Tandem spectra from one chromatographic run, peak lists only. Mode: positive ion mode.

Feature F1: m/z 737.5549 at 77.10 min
663.520 100
263.227 81
719.751 49
475.322 28
601.565 26
265.278 22
184.035 21
519.581 19
613.594 18
608.548 17
720.773 15
583.622 14
639.789 12
185.060 12
677.490 12
607.640 12
501.063 10
597.571 10

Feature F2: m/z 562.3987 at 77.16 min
544.532 100
545.377 78
280.346 32
542.883 24
526.778 19
478.494 17
269.751 16
520.327 16
333.685 15
529.757 15
400.401 15
261.166 14
264.269 13
337.115 13
454.517 12
351.386 12
541.460 12
236.253 12

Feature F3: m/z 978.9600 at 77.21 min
677.827 100
579.751 89
565.682 30
705.826 27
593.667 20
691.878 8
695.761 7
847.936 7
633.718 7
623.620 6
894.784 6
539.444 6
631.535 6
809.588 5
651.658 5
718.638 4
733.995 4
736.740 4

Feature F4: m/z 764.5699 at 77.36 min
623.563 100
378.358 25
521.511 24
746.900 19
184.043 17
493.513 17
747.716 12
705.631 11
579.728 10
387.253 9
748.656 6
356.402 5
719.715 5
595.227 5
463.327 5
531.279 4
677.650 4

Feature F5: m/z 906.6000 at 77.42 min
821.578 100
605.662 87
607.628 55
646.643 30
889.719 23
633.878 22
579.757 17
577.752 7
727.843 7
871.627 7
747.672 6
847.676 6
606.625 6
604.730 5
559.522 5
780.837 5
879.089 5
663.667 5

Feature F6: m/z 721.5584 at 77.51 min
595.433 100
184.145 85
704.558 80
606.510 57
661.561 32
185.069 24
703.494 23
597.660 18
580.780 16
596.318 7
662.623 6
577.607 4

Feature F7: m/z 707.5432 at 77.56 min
184.003 100
185.117 15
689.573 14
561.606 7
583.606 6
581.412 6
454.291 5
609.800 5
690.472 4

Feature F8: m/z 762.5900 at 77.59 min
184.011 100
185.005 29
577.632 19
186.067 8
378.360 6

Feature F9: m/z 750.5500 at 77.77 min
364.259 100
390.275 80
387.283 56
392.337 32
732.589 30
361.298 18
609.652 17
707.549 11
365.295 7
359.301 7
626.724 6

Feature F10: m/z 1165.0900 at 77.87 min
891.914 100
863.867 86
862.888 52
890.917 49
861.912 11
889.999 8

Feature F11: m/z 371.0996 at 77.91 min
285.008 100
355.067 40
91.057 15
268.976 9
299.061 6
111.044 5
129.054 5

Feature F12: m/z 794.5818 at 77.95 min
653.701 100
523.626 85
184.061 66
521.594 55
549.607 41
735.664 35
794.589 33
535.621 19
495.551 15
551.640 11
537.627 10
777.749 9
776.684 8
457.255 8
538.478 7
507.602 7
577.658 6
463.320 6

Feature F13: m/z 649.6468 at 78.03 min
631.530 100
365.380 57
632.531 54
239.287 36
325.359 35
593.328 32
197.229 32
347.426 29
155.132 27
183.232 25
169.133 25
267.302 22
393.450 21
225.223 18
211.221 17
581.820 14
342.390 13
499.199 13

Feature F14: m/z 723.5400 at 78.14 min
599.561 100
705.693 16
706.661 14
664.626 14
625.719 11
365.411 11
577.619 10
663.656 9
608.524 9
364.269 9
597.467 8
680.354 7
592.356 6
233.954 4
386.133 4
360.385 4

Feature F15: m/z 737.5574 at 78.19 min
263.242 100
737.558 79
663.672 41
719.891 27
613.574 17
184.150 12
601.517 11
611.585 11
602.355 10
728.381 9
455.312 8
722.221 7
475.325 7
509.532 7
301.258 7
210.988 6
604.848 6
386.370 5

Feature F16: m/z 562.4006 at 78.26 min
545.385 100
544.591 84
427.287 27
475.416 14
436.404 12
553.918 12
526.459 12
534.218 12
274.116 12
479.445 11
253.250 11
263.179 10
279.231 10
315.264 9
207.210 9
506.611 9
265.837 9
261.311 8

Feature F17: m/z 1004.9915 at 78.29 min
664.398 100
887.867 82
987.928 81
400.420 80
619.539 79
733.904 74
605.789 69
659.646 69
574.539 63
705.714 61
705.112 56
893.054 54
946.737 54
577.625 52
942.326 52
886.705 52
919.803 48
432.102 47

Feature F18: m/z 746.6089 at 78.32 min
605.592 100
184.042 82
703.506 20
729.585 5

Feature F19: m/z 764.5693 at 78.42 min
623.669 100
184.055 37
493.581 23
705.603 22
378.352 20
521.567 20
387.240 17
185.146 12
465.434 11
721.579 11
746.657 10
747.587 8
729.484 8
579.586 8
467.443 7
507.379 7
677.716 6
605.675 6

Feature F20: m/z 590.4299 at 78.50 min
573.431 100
572.591 5
554.611 4

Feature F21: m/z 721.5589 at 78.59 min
595.386 100
606.401 85
184.023 78
704.713 37
703.853 33
661.561 27
185.073 21
469.262 16
597.637 14
580.523 8
343.118 5
623.681 5
579.751 4

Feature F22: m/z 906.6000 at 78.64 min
821.650 100
605.604 85
607.676 64
606.596 24
633.609 24
400.347 15
283.250 14
888.571 14
579.716 13
624.674 13
782.819 12
603.613 11
847.728 11
604.579 11
650.627 10
646.470 10
775.626 8
747.698 7

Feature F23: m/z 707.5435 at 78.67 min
184.031 100
185.097 17
689.568 16
583.583 10
592.562 9
647.399 8
581.582 8
690.547 8
606.527 5
692.938 4

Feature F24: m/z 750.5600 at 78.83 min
364.250 100
390.305 77
387.300 45
732.687 31
361.267 23
392.297 22
609.679 15
359.255 6
365.367 6
366.310 4

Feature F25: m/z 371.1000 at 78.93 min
285.008 100
91.057 15
355.068 11
266.996 7
299.061 7
268.977 6
111.044 6
281.051 5
149.044 5

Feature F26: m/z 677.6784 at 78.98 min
393.418 100
659.591 94
660.584 88
621.518 80
375.424 78
617.566 76
325.340 58
253.256 48
211.139 41
183.147 40
661.547 37
267.263 37
239.288 26
352.075 22
225.198 21
370.366 17
223.201 15
369.311 12

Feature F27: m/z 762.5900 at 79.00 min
184.015 100
577.633 24
184.977 23
744.529 10
378.270 9
186.112 8
621.705 4

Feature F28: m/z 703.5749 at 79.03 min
183.994 100
685.676 17
365.253 16
364.324 14
340.230 6
605.639 5

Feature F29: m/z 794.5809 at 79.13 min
653.676 100
523.516 94
184.053 58
735.597 57
549.602 46
521.583 34
495.522 21
537.499 13
777.712 12
535.580 11
776.659 10
751.626 9
736.771 9
551.598 9
522.589 8
459.389 6
457.406 6
438.150 6

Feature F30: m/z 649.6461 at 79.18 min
631.684 100
632.771 61
393.391 37
593.415 22
633.580 22
375.398 17
339.289 16
211.234 14
337.382 12
169.203 11
183.207 10
594.605 10
619.728 9
283.156 9
297.304 9
267.334 8
255.250 8
284.239 7

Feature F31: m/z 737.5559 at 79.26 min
737.547 100
263.288 75
719.657 51
663.613 47
601.639 36
613.736 21
475.448 20
184.985 16
583.585 14
720.432 13
187.213 13
591.730 13
718.999 13
637.433 13
611.606 11
321.330 9
318.894 9
271.215 9

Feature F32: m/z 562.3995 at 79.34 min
544.548 100
545.546 30
527.352 25
265.124 16
502.467 12
307.319 11
280.257 11
164.198 11
524.343 11
503.465 9
537.372 9
222.257 8
295.236 8
506.349 8
345.101 6
292.285 6
507.479 6
231.219 6

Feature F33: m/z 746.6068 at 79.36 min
605.549 100
184.000 86
703.576 15

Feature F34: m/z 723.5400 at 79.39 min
599.588 100
705.577 37
706.613 31
664.520 29
365.266 15
364.353 14
249.281 12
360.322 11
359.412 10
474.938 9
582.579 8
577.656 8
625.600 7
663.509 6
597.351 5
298.765 5
606.449 5
667.722 4

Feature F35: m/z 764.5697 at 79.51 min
623.598 100
493.523 26
746.552 23
378.299 18
184.082 16
747.676 13
579.600 11
521.564 11
721.526 11
705.519 10
387.379 10
605.717 7
491.461 7
480.502 6
320.955 5
507.596 5
610.664 5
666.697 5

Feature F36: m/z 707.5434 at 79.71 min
184.041 100
185.064 17
689.632 14
581.552 11
592.596 9
595.590 7
569.683 5
242.196 5
186.022 4

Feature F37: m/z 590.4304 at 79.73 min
573.446 100
572.510 9
530.444 7

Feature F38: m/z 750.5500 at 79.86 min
364.266 100
390.297 66
387.331 42
392.398 32
732.651 31
361.283 19
365.340 12
609.631 8
359.369 6

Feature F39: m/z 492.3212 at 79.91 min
475.333 100
436.384 25
474.565 14
484.038 5

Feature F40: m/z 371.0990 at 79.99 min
285.008 100
91.057 20
355.070 10
268.977 8
111.044 7
299.060 7
266.997 6
129.054 5
246.144 4

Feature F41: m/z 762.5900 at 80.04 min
184.033 100
185.023 31
577.577 25
186.132 10
621.609 6
744.452 5
745.477 4

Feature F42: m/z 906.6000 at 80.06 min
605.660 100
821.601 99
607.656 73
889.679 37
633.687 28
770.657 28
606.678 26
747.587 19
635.320 18
632.635 16
580.679 13
604.637 13
429.398 13
863.205 12
650.587 11
646.494 11
571.486 10
819.685 10

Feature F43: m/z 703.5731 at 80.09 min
184.019 100
685.682 19
364.269 12
365.303 12
605.571 5
686.649 4

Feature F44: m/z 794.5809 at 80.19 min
523.541 100
653.567 89
735.547 53
549.643 48
184.076 45
521.579 33
535.546 19
776.837 18
551.584 15
495.572 15
777.730 14
457.274 12
577.636 10
537.534 8
736.672 6
459.283 6
437.388 5
507.572 5

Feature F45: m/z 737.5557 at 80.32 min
263.229 100
719.952 40
663.617 28
601.649 19
613.605 18
475.508 18
591.601 14
720.828 13
639.319 12
184.135 11
519.370 10
649.607 10
321.255 9
509.534 9
527.594 9
457.360 8
681.439 8
583.276 8

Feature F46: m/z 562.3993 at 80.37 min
545.424 100
544.591 66
532.825 38
507.783 35
308.272 32
526.351 26
503.398 23
547.162 22
238.114 20
280.320 19
241.202 16
457.773 16
512.513 13
366.995 12
527.522 11
476.543 11
516.453 11
263.180 10

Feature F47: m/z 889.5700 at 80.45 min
629.646 100
758.634 38
283.057 34
505.253 27
590.628 21
285.020 16
804.692 15
284.025 15
589.607 13
871.624 9
286.904 9
628.697 9
605.645 8
647.647 7
633.809 7
872.720 7
236.001 6
581.802 5

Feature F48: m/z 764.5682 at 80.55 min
623.604 100
184.142 38
378.297 30
579.406 27
521.556 23
746.555 21
493.488 20
705.441 13
507.553 12
694.745 11
387.184 10
629.537 10
721.434 10
404.388 9
533.468 8
677.578 8
511.312 7
481.819 6

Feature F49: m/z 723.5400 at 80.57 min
599.517 100
706.547 33
664.593 26
364.319 25
705.618 14
365.316 12
625.626 11
359.252 9
597.397 8
560.903 7
577.738 7
444.398 7
663.521 6
600.472 6
298.770 6
423.333 5
608.482 5
650.231 4

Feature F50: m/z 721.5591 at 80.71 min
595.448 100
606.379 93
184.073 85
704.532 71
661.580 61
597.609 32
185.011 22
596.426 16
709.763 15
580.566 14
615.842 13
660.154 10
691.945 10
469.366 9
609.477 9
703.058 9
592.334 8
703.865 8

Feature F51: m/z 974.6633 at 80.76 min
889.673 100
655.798 81
627.591 78
957.925 65
628.632 58
838.872 48
348.091 43
605.816 42
810.813 41
631.911 41
914.987 39
750.628 38
857.629 37
649.804 36
689.619 34
269.247 33
603.668 33
843.652 31

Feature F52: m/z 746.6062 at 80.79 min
605.602 100
184.034 73
703.572 19
729.547 5

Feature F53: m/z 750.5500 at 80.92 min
364.221 100
390.359 74
732.581 39
387.324 35
361.259 17
392.324 15
609.573 12
359.286 9
365.277 8
366.380 5
707.661 4

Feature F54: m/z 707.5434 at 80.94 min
184.030 100
581.360 29
185.151 11
689.934 10
647.463 8
455.282 6
690.698 6
508.150 6
433.480 6
580.590 5
592.409 5
519.605 5
595.548 5
465.388 4

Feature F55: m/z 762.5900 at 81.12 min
184.024 100
577.618 27
185.103 26
186.125 7
378.354 5
745.814 5
744.637 4

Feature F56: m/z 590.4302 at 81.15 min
573.408 100

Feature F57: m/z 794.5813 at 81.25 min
653.666 100
523.508 98
184.057 61
521.514 53
794.572 53
735.593 41
549.592 35
537.563 24
459.330 23
535.473 15
551.528 14
577.624 11
777.753 9
507.432 9
509.510 8
776.579 8
635.573 8
632.770 7

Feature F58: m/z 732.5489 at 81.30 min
184.003 100
591.647 14
714.630 11

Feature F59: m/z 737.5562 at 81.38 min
263.230 100
663.562 48
664.579 33
613.690 29
591.458 24
601.409 23
519.332 21
475.411 20
719.923 15
185.077 15
437.430 13
602.676 13
552.515 11
247.262 11
565.691 10
720.898 10
378.357 10
227.120 9

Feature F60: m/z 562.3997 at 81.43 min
544.579 100
545.407 53
502.275 23
553.890 16
477.420 14
518.430 13
473.465 13
398.211 12
552.084 11
263.310 10
340.414 10
281.284 9
250.253 9
503.869 9
320.811 9
197.150 9
488.516 9
420.343 8

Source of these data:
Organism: Homo sapiens
Mass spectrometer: LTQ Orbitrap Velos
Preparation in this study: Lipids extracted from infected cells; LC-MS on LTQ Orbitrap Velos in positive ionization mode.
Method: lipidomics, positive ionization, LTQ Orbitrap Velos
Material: cells
Treatment: icSARS-CoV infection
Strain: 2B4
Dose: MOI 5
Time: 12 h post-infection
Dataset: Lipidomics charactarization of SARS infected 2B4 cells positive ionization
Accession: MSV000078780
